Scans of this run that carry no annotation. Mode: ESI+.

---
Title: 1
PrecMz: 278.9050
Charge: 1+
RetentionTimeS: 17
ms2:
- [62.9760, 56]
- [80.1112, 59]
- [80.9480, 1000]
- [90.1274, 67]
- [90.9766, 102]
- [160.0022, 64]
- [169.1269, 72]
- [187.9494, 57]
- [197.0615, 59]
- [204.1845, 64]
- [229.9194, 74]
- [270.9580, 76]
- [273.0545, 76]
- [278.9037, 141]

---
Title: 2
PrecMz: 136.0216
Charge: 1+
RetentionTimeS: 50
ms2:
- [107.0491, 52]
- [136.0216, 1000]

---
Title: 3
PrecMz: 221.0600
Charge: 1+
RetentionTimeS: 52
ms2:
- [65.9320, 55]
- [90.9766, 107]
- [185.0818, 144]
- [186.0891, 457]
- [195.1736, 72]
- [201.2437, 63]
- [221.0591, 1000]

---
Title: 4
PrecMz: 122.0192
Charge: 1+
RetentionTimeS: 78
ms2:
- [63.9309, 19]
- [67.8992, 17]
- [69.0167, 16]
- [79.0182, 22]
- [84.9597, 109]
- [97.0075, 319]
- [100.0242, 81]
- [122.0191, 1000]

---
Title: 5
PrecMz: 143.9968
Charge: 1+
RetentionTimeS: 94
ms2:
- [84.9597, 1000]
- [97.0076, 133]
- [102.9702, 232]
- [120.0235, 329]
- [120.9808, 122]
- [122.0191, 466]

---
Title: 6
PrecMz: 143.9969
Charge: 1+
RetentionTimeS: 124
ms2:
- [84.9598, 1000]
- [97.0076, 179]
- [102.9703, 228]
- [120.0236, 451]
- [120.9806, 104]
- [122.0191, 631]

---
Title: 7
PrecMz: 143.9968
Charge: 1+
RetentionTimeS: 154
ms2:
- [56.9653, 22]
- [60.9580, 43]
- [78.9973, 53]
- [84.9597, 1000]
- [97.0077, 236]
- [102.0128, 41]
- [102.9702, 230]
- [120.0235, 503]
- [120.9808, 116]
- [121.9662, 57]
- [122.0191, 682]

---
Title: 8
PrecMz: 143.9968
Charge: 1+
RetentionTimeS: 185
ms2:
- [56.9651, 22]
- [60.9581, 60]
- [78.9971, 51]
- [79.0179, 64]
- [84.9598, 881]
- [88.0230, 66]
- [97.0078, 261]
- [102.0129, 61]
- [102.9703, 252]
- [120.0236, 523]
- [120.9804, 92]
- [121.9662, 116]
- [122.0192, 1000]

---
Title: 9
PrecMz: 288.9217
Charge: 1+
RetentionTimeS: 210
ms2:
- [90.9766, 1000]
- [220.9346, 112]
- [224.8958, 80]
- [242.9062, 140]

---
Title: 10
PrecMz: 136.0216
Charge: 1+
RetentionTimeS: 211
ms2:
- [50.0170, 17]
- [136.0215, 1000]

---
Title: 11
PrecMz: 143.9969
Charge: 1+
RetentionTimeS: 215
ms2:
- [56.9652, 27]
- [60.9581, 61]
- [78.9971, 28]
- [79.0180, 162]
- [84.9598, 805]
- [88.0229, 93]
- [97.0076, 293]
- [102.0132, 27]
- [102.9702, 171]
- [120.0236, 526]
- [120.9807, 77]
- [121.9661, 122]
- [122.0192, 1000]

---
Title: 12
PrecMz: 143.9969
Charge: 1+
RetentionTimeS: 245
ms2:
- [56.9651, 34]
- [60.9580, 101]
- [62.9294, 25]
- [79.0180, 204]
- [84.9598, 821]
- [88.0231, 148]
- [97.0075, 177]
- [102.0132, 22]
- [102.9702, 177]
- [120.0235, 376]
- [120.9807, 74]
- [121.9661, 191]
- [122.0192, 1000]

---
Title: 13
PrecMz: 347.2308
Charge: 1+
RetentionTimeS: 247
ms2:
- [80.9479, 103]
- [89.0494, 23]
- [89.0922, 20]
- [92.0522, 21]
- [192.1361, 23]
- [347.2303, 1000]

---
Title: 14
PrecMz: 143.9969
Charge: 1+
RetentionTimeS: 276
ms2:
- [56.9652, 29]
- [60.9582, 101]
- [62.9294, 142]
- [70.0127, 22]
- [79.0181, 432]
- [84.9598, 797]
- [88.0232, 286]
- [97.0076, 193]
- [102.9702, 235]
- [103.9556, 97]
- [120.0237, 297]
- [120.9651, 23]
- [120.9809, 87]
- [121.9662, 834]
- [122.0193, 1000]
- [125.9855, 27]

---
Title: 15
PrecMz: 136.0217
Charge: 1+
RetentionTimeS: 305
ms2:
- [53.0557, 18]
- [55.9176, 18]
- [91.0541, 22]
- [107.0492, 24]
- [109.0762, 55]
- [115.9088, 26]
- [136.0216, 1000]

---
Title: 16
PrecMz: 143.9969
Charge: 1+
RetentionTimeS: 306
ms2:
- [56.9652, 31]
- [60.9581, 140]
- [62.9294, 220]
- [78.9972, 27]
- [79.0180, 202]
- [84.9598, 641]
- [88.0232, 122]
- [97.0078, 142]
- [102.9703, 160]
- [103.9555, 46]
- [120.0236, 215]
- [120.9807, 85]
- [121.9661, 1000]
- [122.0191, 760]
- [134.0125, 28]

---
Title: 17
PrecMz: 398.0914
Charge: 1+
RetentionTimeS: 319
ms2:
- [80.9479, 27]
- [251.0988, 14]
- [258.0804, 50]
- [276.0894, 173]
- [294.1008, 31]
- [298.0747, 90]
- [316.0855, 625]
- [317.0892, 46]
- [320.1032, 14]
- [328.0848, 76]
- [334.0960, 208]
- [346.0960, 55]
- [360.0768, 43]
- [370.0585, 134]
- [385.8170, 16]
- [388.0715, 56]
- [398.0908, 1000]

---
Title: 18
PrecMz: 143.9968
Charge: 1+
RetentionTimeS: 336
ms2:
- [56.9652, 48]
- [60.9580, 161]
- [62.9295, 224]
- [70.0128, 37]
- [79.0180, 447]
- [81.0144, 22]
- [84.9598, 647]
- [88.0231, 343]
- [97.0075, 106]
- [97.0289, 25]
- [102.9700, 137]
- [103.9554, 46]
- [120.0235, 160]
- [120.9650, 37]
- [120.9809, 84]
- [121.9661, 1000]
- [122.0193, 594]
- [134.0127, 28]

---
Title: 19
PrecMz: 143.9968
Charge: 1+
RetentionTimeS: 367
ms2:
- [56.9652, 67]
- [60.9580, 95]
- [62.9294, 189]
- [70.0127, 87]
- [79.0180, 450]
- [84.9597, 360]
- [88.0232, 342]
- [97.0075, 29]
- [102.9701, 38]
- [103.9553, 96]
- [120.0234, 70]
- [120.9650, 27]
- [120.9805, 26]
- [121.9660, 1000]
- [122.0192, 292]

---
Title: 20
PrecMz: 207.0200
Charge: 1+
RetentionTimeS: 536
ms2:
- [80.9479, 34]
- [83.0605, 28]
- [113.9637, 42]
- [115.9640, 1000]
- [116.9716, 49]
- [124.0869, 41]
- [133.9746, 368]
- [148.0866, 38]
- [156.9909, 42]
- [165.1133, 78]
- [165.9914, 44]
- [184.0016, 107]

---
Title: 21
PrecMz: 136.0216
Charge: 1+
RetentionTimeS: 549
ms2:
- [94.0657, 11]
- [95.0603, 16]
- [96.0683, 17]
- [109.0760, 83]
- [136.0216, 1000]

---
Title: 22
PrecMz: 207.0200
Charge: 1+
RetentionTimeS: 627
ms2:
- [115.9640, 1000]
- [116.9722, 51]
- [133.9745, 355]
- [156.9908, 31]
- [165.9907, 71]
- [184.0012, 129]

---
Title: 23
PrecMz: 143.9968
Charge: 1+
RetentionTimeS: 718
ms2:
- [56.9652, 73]
- [60.9581, 54]
- [61.9283, 39]
- [62.9294, 188]
- [70.0128, 55]
- [79.0180, 478]
- [84.9598, 537]
- [88.0232, 322]
- [97.0076, 33]
- [102.9702, 136]
- [103.9556, 85]
- [116.9718, 32]
- [119.9682, 33]
- [120.0235, 39]
- [120.9649, 206]
- [120.9802, 57]
- [121.9661, 1000]
- [122.0191, 195]

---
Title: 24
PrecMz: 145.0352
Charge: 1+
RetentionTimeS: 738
ms2:
- [62.9295, 115]
- [78.9974, 23]
- [84.9598, 254]
- [97.0076, 97]
- [102.9703, 47]
- [103.9556, 42]
- [120.9808, 34]
- [121.9662, 549]
- [122.0192, 1000]

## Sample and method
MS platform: Q Exactive
Preparation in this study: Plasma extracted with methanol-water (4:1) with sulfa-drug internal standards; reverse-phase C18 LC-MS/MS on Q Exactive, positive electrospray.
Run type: standard
Method: C18 positive mode Q Exactive
Extract: methanol-water (1:1)
Material: six sulfa drug standard mix
Study: ONR Primary - Human-Plasma
